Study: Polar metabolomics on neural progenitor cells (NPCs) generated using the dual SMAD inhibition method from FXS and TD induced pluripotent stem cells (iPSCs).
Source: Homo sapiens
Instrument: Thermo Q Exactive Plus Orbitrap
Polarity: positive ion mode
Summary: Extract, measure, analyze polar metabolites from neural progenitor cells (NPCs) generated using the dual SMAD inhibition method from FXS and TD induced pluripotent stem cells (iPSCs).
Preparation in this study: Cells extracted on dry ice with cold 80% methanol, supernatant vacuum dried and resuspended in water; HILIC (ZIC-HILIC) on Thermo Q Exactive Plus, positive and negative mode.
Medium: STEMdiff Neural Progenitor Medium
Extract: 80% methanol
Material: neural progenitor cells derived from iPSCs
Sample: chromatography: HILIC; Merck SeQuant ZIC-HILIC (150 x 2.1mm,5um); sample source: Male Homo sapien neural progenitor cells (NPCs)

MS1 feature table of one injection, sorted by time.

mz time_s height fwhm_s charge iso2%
104.053 184 1.1e5 23 - -
332.304 184 8.9e4 7 - -
168.069 184 6.1e4 11 - -
163.087 184 4.8e4 13 - -
318.279 185 2.9e5 24 1 -
186.222 185 1.1e5 171 - -
586.362 185 8.6e4 16 - -
365.207 185 6.8e4 67 - -
118.069 185 5.8e4 76 - -
133.032 186 8.4e4 29 - -
138.055 186 6.2e4 81 - -
428.276 186 5.3e4 9 - -
106.053 188 6.9e4 60 - -
355.063 189 4.7e5 16 1 -
284.197 189 1.6e5 80 - -
516.427 189 1.5e5 143 1 -
196.064 189 9.2e4 29 - -
560.471 189 7.3e4 71 - -
349.329 189 6.2e4 24 - -
220.119 189 5.0e4 19 - -
147.080 189 4.1e4 37 - -
79.022 191 4.6e5 16 - -
127.050 191 2.4e5 19 - -
146.063 191 1.0e5 29 - -
193.072 191 9.4e4 24 - -
400.244 191 9.1e4 168 - -
124.052 191 8.6e4 26 - -
533.443 191 7.4e4 106 - -
133.097 191 5.5e4 17 - -
199.108 191 5.5e4 23 - -
174.058 192 1.6e5 31 - -
181.108 192 5.8e4 63 - -
362.290 193 5.7e5 23 1 -
202.180 193 4.8e5 29 1 -
235.119 193 6.8e4 13 - -
215.139 193 6.5e4 34 - -
119.061 193 6.5e4 11 - -
153.091 193 6.3e4 39 - -
327.078 193 5.5e4 31 - -
348.326 195 2.4e5 27 - -
